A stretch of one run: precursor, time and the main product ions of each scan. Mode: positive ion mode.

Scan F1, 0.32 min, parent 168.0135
(80.9451 5)
(84.9598 6)
(98.9556 4)
(105.9349 4)
(105.9630 53)
(112.9712 8)
(116.9662 17)
(126.0551 8)
(126.9869 8)
(130.9819 77)
(140.0819 3)
(144.9975 100)
(149.9520 7)
(168.0134 4)

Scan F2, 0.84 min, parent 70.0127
(56.9652 100)
(68.0496 75)

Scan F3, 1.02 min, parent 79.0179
(53.0390 2)
(56.9651 100)
(58.5049 17)
(67.5100 22)
(70.0127 3)
(76.5152 5)
(79.0174 3)

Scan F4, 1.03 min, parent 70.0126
(56.9651 100)
(68.0497 57)

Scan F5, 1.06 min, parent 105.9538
(56.9652 11)
(60.0447 39)
(61.0110 3)
(64.9275 100)
(70.0653 3)
(87.9934 3)
(88.0393 3)
(88.0758 2)
(89.0419 12)

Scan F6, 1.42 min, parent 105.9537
(56.9652 12)
(60.0447 40)
(61.0110 2)
(64.9275 100)
(70.0652 3)
(87.9938 2)
(88.0395 3)
(88.0757 2)
(89.0421 12)
(96.0444 3)
(105.9542 3)

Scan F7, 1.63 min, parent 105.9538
(56.9651 9)
(60.0447 25)
(61.0109 3)
(64.9274 100)
(70.0652 5)
(88.0394 3)
(89.0420 8)
(96.0444 3)
(105.9541 2)

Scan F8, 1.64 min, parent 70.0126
(56.9651 100)
(68.0496 44)

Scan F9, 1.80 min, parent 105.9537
(56.9651 11)
(60.0447 27)
(61.0110 2)
(64.9274 100)
(70.0651 2)
(79.0541 2)
(88.0394 3)
(88.0757 3)
(89.0419 10)

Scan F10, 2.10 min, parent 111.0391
(55.0546 5)
(69.0449 5)
(78.9989 7)
(83.0492 5)
(83.0604 3)
(87.0041 5)
(88.0042 100)
(97.0096 31)

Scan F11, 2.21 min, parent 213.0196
(55.0547 2)
(62.9293 12)
(67.0545 4)
(69.0449 47)
(88.0757 5)
(130.9666 4)
(144.9818 5)
(148.9772 29)
(162.9928 100)
(172.9883 7)
(186.0086 5)
(195.1504 3)
(213.0198 59)

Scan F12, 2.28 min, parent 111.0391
(55.0545 3)
(56.9650 2)
(69.0449 4)
(77.9989 3)
(78.9989 9)
(83.0491 3)
(87.0042 11)
(88.0042 100)
(97.0096 30)
(98.9614 2)
(99.0133 2)

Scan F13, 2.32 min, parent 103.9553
(58.0654 7)
(60.0810 2)
(62.9293 100)
(103.9556 5)

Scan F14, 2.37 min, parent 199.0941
(62.9293 8)
(74.0964 4)
(91.0542 14)
(92.0576 12)
(93.0699 3)
(97.0077 3)
(106.9920 8)
(125.0026 7)
(130.9664 10)
(148.9771 100)
(158.0028 6)
(158.9728 3)
(171.9931 8)
(199.0941 91)

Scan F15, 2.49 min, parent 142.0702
(55.0545 4)
(56.9424 9)
(56.9651 93)
(57.0702 100)
(72.9371 5)
(82.0173 8)
(91.0228 10)
(100.9911 75)
(110.0490 15)
(113.9638 14)
(118.9671 3)
(119.0015 41)
(119.0543 22)
(137.0123 3)

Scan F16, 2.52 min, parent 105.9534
(60.0447 22)
(64.9274 100)
(89.0418 3)
(105.9538 4)

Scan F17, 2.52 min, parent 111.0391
(55.0545 3)
(57.9351 2)
(68.0495 3)
(69.0448 4)
(77.9988 3)
(78.9988 9)
(83.0491 4)
(83.0603 4)
(87.0041 13)
(88.0042 100)
(94.0286 3)
(97.0096 31)
(99.0137 6)
(100.0117 3)

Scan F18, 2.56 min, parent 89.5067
(70.0651 8)
(72.0444 12)
(72.0809 100)

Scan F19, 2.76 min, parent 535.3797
(162.9930 8)
(177.0087 12)
(185.0139 8)
(199.0294 10)
(213.0450 13)
(215.0607 9)
(227.0606 13)
(229.0757 10)
(241.0760 13)
(243.0918 7)
(255.0920 8)
(299.1543 100)
(340.1807 23)
(535.3806 100)

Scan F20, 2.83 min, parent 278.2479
(55.0546 1)
(57.0702 1)
(80.0496 2)
(82.0652 1)
(94.0652 4)
(106.0651 1)
(110.0601 10)
(123.0679 12)
(136.0757 4)
(137.0835 1)
(150.0912 1)
(260.1646 1)
(260.2370 2)
(278.2462 100)

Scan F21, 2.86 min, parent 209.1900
(57.0702 24)
(69.0700 13)
(83.0855 21)
(85.1012 15)
(93.0699 12)
(95.0856 44)
(107.0855 28)
(109.1012 22)
(111.0805 13)
(121.1012 12)
(125.0961 41)
(135.1168 32)
(153.1274 62)
(209.1866 100)

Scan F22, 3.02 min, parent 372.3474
(55.0546 56)
(57.0702 54)
(67.0544 50)
(69.0700 85)
(81.0700 72)
(83.0856 70)
(88.0758 66)
(95.0856 76)
(97.1013 66)
(283.2634 37)
(319.2996 48)
(336.3263 38)
(354.3368 40)
(372.3444 100)

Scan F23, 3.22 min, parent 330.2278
(137.0084 16)
(153.0033 76)
(155.0188 24)
(171.0138 100)
(178.0349 8)
(194.0299 19)
(221.1022 18)
(223.1179 4)
(239.1128 23)
(246.1339 4)
(262.1287 6)
(289.2010 17)
(307.2116 27)
(330.2274 5)

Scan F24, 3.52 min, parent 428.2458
(57.0701 4)
(62.9293 24)
(103.9556 29)
(121.9662 89)
(131.9620 4)
(144.9821 100)
(162.9689 15)
(205.0284 8)
(219.0433 7)
(233.0597 7)
(247.0752 6)
(287.1801 4)
(311.2944 18)
(328.2068 4)

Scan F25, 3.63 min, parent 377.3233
(57.0702 7)
(69.0448 4)
(71.0855 4)
(81.0701 3)
(84.0443 3)
(91.0727 3)
(95.0854 3)
(135.0629 16)
(149.0235 4)
(153.0734 100)
(176.0896 5)
(194.1001 2)
(265.1988 23)

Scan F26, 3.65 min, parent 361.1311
(62.9293 26)
(67.0544 3)
(69.0447 6)
(69.0700 3)
(81.0698 3)
(91.0541 3)
(95.0855 4)
(103.9556 34)
(121.9662 100)
(144.9822 78)
(162.9689 23)
(206.0233 3)
(247.0755 6)
(288.1023 9)

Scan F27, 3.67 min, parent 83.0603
(55.0546 7)
(56.0498 86)
(83.0604 100)

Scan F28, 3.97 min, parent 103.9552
(58.0653 10)
(60.0811 100)
(62.0012 6)
(62.9292 36)

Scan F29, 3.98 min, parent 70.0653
(68.0496 4)
(70.0652 100)

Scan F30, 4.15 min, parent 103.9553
(58.0654 21)
(59.0733 5)
(60.0811 100)
(62.9292 36)

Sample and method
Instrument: Q Exactive
Study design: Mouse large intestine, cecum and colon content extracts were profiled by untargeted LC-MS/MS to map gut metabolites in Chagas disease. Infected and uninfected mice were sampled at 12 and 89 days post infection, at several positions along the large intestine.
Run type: blank
Method: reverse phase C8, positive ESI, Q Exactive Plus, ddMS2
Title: Mice GIMap Large-Intestine Positive
